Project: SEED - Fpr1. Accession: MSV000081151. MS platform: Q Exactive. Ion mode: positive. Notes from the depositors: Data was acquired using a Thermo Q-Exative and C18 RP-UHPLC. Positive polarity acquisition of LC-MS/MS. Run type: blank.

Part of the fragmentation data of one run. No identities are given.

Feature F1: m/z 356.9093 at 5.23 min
MZ=90.9766|INT=100;MZ=220.9350|INT=56;MZ=288.9223|INT=15

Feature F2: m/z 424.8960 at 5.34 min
MZ=80.9478|INT=6;MZ=90.9765|INT=100;MZ=220.9348|INT=70;MZ=288.9208|INT=31;MZ=343.1552|INT=6

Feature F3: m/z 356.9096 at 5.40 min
MZ=80.9479|INT=6;MZ=89.9484|INT=3;MZ=90.9766|INT=100;MZ=170.0840|INT=3;MZ=220.9343|INT=62;MZ=232.2751|INT=3;MZ=288.9210|INT=14

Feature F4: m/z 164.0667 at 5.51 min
MZ=69.0337|INT=10;MZ=72.9372|INT=8;MZ=80.9451|INT=9;MZ=82.0139|INT=5;MZ=88.9645|INT=5;MZ=89.9345|INT=5;MZ=100.0242|INT=100;MZ=105.0335|INT=13;MZ=107.0602|INT=11;MZ=113.9633|INT=22;MZ=116.9660|INT=11;MZ=118.0349|INT=38;MZ=120.8503|INT=6;MZ=139.9822|INT=41;MZ=140.0293|INT=50;MZ=140.9724|INT=12;MZ=141.9790|INT=7;MZ=142.0246|INT=9;MZ=148.0866|INT=27

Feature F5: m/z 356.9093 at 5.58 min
MZ=80.9480|INT=5;MZ=90.9766|INT=100;MZ=158.9638|INT=4;MZ=220.9343|INT=50;MZ=288.9219|INT=15

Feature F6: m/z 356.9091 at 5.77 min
MZ=80.9477|INT=5;MZ=90.9765|INT=100;MZ=220.9344|INT=54;MZ=288.9222|INT=18

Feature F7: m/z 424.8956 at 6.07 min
MZ=80.0321|INT=3;MZ=90.9766|INT=100;MZ=107.9669|INT=5;MZ=220.9344|INT=62;MZ=288.9214|INT=29

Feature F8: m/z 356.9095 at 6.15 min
MZ=80.9480|INT=6;MZ=90.9766|INT=100;MZ=220.9345|INT=60;MZ=288.9222|INT=20

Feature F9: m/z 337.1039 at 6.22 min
MZ=55.9113|INT=5;MZ=80.9478|INT=39;MZ=88.9513|INT=8;MZ=140.0681|INT=16;MZ=179.8507|INT=7;MZ=232.9285|INT=15;MZ=337.1036|INT=100

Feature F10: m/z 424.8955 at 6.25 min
MZ=80.9478|INT=13;MZ=90.9766|INT=100;MZ=199.0725|INT=4;MZ=220.9344|INT=75;MZ=288.9208|INT=30;MZ=295.2034|INT=4;MZ=313.2192|INT=3;MZ=315.8528|INT=4;MZ=321.1586|INT=3;MZ=363.0027|INT=4

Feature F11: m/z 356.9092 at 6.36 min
MZ=80.9480|INT=5;MZ=90.9766|INT=100;MZ=158.9638|INT=3;MZ=220.9345|INT=71;MZ=288.9207|INT=20;MZ=322.2047|INT=3

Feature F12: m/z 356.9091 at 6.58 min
MZ=80.9479|INT=4;MZ=90.9766|INT=100;MZ=220.9345|INT=59;MZ=288.9220|INT=24

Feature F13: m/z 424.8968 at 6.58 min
MZ=59.0497|INT=4;MZ=80.9478|INT=6;MZ=90.9766|INT=100;MZ=107.9668|INT=6;MZ=192.9922|INT=3;MZ=220.9345|INT=59;MZ=288.9199|INT=33

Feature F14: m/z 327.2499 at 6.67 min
MZ=57.0704|INT=5;MZ=80.9477|INT=5;MZ=95.0160|INT=22;MZ=98.9839|INT=8;MZ=103.8814|INT=4;MZ=172.1296|INT=5;MZ=310.3095|INT=63;MZ=327.2497|INT=100

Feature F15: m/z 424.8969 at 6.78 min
MZ=80.9481|INT=5;MZ=89.0597|INT=3;MZ=90.9766|INT=100;MZ=220.9345|INT=58;MZ=288.9217|INT=34;MZ=385.1508|INT=3

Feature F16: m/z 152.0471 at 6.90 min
MZ=58.0656|INT=9;MZ=59.0733|INT=17;MZ=77.9989|INT=11;MZ=79.0180|INT=14;MZ=87.0040|INT=72;MZ=88.0042|INT=100;MZ=88.0231|INT=69;MZ=89.0021|INT=16;MZ=97.0095|INT=65;MZ=97.0285|INT=22;MZ=98.0069|INT=13;MZ=100.0137|INT=12;MZ=100.0243|INT=12;MZ=111.0202|INT=24;MZ=111.9683|INT=12;MZ=113.9636|INT=28;MZ=115.9640|INT=25;MZ=128.0191|INT=16;MZ=131.9738|INT=14;MZ=133.9748|INT=13;MZ=138.9801|INT=9;MZ=152.0472|INT=66

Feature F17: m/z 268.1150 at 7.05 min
MZ=80.9480|INT=45;MZ=87.0442|INT=64;MZ=90.9765|INT=94;MZ=98.9842|INT=16;MZ=101.0598|INT=68;MZ=157.1368|INT=8;MZ=158.9649|INT=13;MZ=164.9305|INT=9;MZ=172.0971|INT=68;MZ=186.1123|INT=100;MZ=208.0942|INT=9;MZ=263.9535|INT=8;MZ=268.1156|INT=16

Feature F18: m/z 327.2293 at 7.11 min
MZ=54.0746|INT=3;MZ=57.0126|INT=4;MZ=57.0701|INT=6;MZ=59.8890|INT=4;MZ=80.9479|INT=11;MZ=95.0158|INT=18;MZ=98.9842|INT=5;MZ=230.8692|INT=5;MZ=327.2284|INT=100

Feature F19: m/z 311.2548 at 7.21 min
MZ=57.9410|INT=4;MZ=80.9478|INT=7;MZ=90.9767|INT=47;MZ=107.9669|INT=56;MZ=131.8852|INT=5;MZ=156.0113|INT=6;MZ=156.0769|INT=7;MZ=158.9645|INT=22;MZ=311.2548|INT=100

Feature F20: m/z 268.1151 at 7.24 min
MZ=69.9724|INT=5;MZ=73.8812|INT=4;MZ=80.9479|INT=56;MZ=87.0440|INT=48;MZ=90.9765|INT=74;MZ=98.9841|INT=13;MZ=101.0595|INT=74;MZ=158.9642|INT=12;MZ=172.0961|INT=69;MZ=186.1120|INT=100;MZ=268.1162|INT=22

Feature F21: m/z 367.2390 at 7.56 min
MZ=57.0703|INT=73;MZ=80.9478|INT=11;MZ=90.9765|INT=48;MZ=91.8638|INT=6;MZ=100.0754|INT=7;MZ=116.0531|INT=11;MZ=150.9258|INT=6;MZ=153.8382|INT=7;MZ=155.1460|INT=7;MZ=156.1381|INT=15;MZ=162.9974|INT=15;MZ=172.1154|INT=11;MZ=354.8570|INT=7;MZ=367.2390|INT=100

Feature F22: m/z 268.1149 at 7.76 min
MZ=57.0335|INT=3;MZ=57.0703|INT=4;MZ=80.9480|INT=21;MZ=83.8906|INT=3;MZ=87.0439|INT=41;MZ=89.0592|INT=4;MZ=90.9766|INT=100;MZ=98.9839|INT=6;MZ=101.0596|INT=42;MZ=129.9600|INT=3;MZ=132.9870|INT=4;MZ=156.0534|INT=3;MZ=158.9637|INT=22;MZ=172.0969|INT=50;MZ=186.1125|INT=68;MZ=187.1151|INT=5;MZ=206.8434|INT=3;MZ=268.1152|INT=18

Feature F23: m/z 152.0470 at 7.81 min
MZ=59.0734|INT=5;MZ=78.9987|INT=5;MZ=87.0040|INT=17;MZ=88.0042|INT=100;MZ=89.0019|INT=19;MZ=97.0095|INT=54;MZ=98.0072|INT=11;MZ=100.0142|INT=16;MZ=111.0202|INT=25;MZ=112.0179|INT=4;MZ=113.9637|INT=6;MZ=115.9641|INT=18;MZ=117.9594|INT=4;MZ=131.9742|INT=4;MZ=133.9745|INT=10;MZ=138.9801|INT=9;MZ=152.0471|INT=16

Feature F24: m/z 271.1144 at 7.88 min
MZ=71.0857|INT=7;MZ=73.9066|INT=5;MZ=97.1009|INT=8;MZ=135.0026|INT=30;MZ=271.1154|INT=100

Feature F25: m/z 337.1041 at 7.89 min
MZ=68.8826|INT=7;MZ=75.0676|INT=6;MZ=80.9479|INT=57;MZ=82.9451|INT=13;MZ=90.9766|INT=32;MZ=337.1040|INT=100

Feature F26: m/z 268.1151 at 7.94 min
MZ=80.9480|INT=13;MZ=87.0441|INT=43;MZ=90.9766|INT=100;MZ=98.9841|INT=7;MZ=101.0596|INT=50;MZ=102.0629|INT=3;MZ=115.9364|INT=3;MZ=158.9644|INT=22;MZ=172.0965|INT=45;MZ=186.1125|INT=91;MZ=247.1136|INT=3;MZ=268.1158|INT=17

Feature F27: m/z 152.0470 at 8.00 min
MZ=58.0656|INT=3;MZ=59.0734|INT=4;MZ=78.9988|INT=7;MZ=87.0040|INT=21;MZ=88.0042|INT=100;MZ=89.0020|INT=26;MZ=97.0095|INT=56;MZ=98.0072|INT=13;MZ=100.0141|INT=22;MZ=106.0147|INT=3;MZ=109.0193|INT=3;MZ=111.0202|INT=25;MZ=112.0179|INT=5;MZ=113.9637|INT=8;MZ=115.9640|INT=22;MZ=116.9720|INT=3;MZ=117.9593|INT=5;MZ=131.9740|INT=3;MZ=133.9745|INT=12;MZ=138.9800|INT=11;MZ=152.0469|INT=11

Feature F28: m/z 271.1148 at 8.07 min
MZ=62.0389|INT=5;MZ=82.9448|INT=7;MZ=109.1022|INT=7;MZ=124.0872|INT=7;MZ=135.0026|INT=30;MZ=184.8881|INT=10;MZ=271.1145|INT=100

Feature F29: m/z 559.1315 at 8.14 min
MZ=63.9019|INT=5;MZ=64.9778|INT=8;MZ=80.9482|INT=6;MZ=82.9448|INT=7;MZ=90.9765|INT=36;MZ=104.9706|INT=5;MZ=226.9527|INT=10;MZ=465.9599|INT=8;MZ=559.1304|INT=100

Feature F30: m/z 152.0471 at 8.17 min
MZ=59.0734|INT=4;MZ=78.9988|INT=6;MZ=87.0040|INT=16;MZ=88.0042|INT=100;MZ=89.0019|INT=18;MZ=97.0095|INT=53;MZ=98.0071|INT=11;MZ=100.0142|INT=21;MZ=111.0201|INT=26;MZ=112.0178|INT=6;MZ=113.9635|INT=5;MZ=115.9640|INT=20;MZ=117.9594|INT=4;MZ=131.9740|INT=3;MZ=133.9746|INT=14;MZ=138.9800|INT=10;MZ=152.0470|INT=11
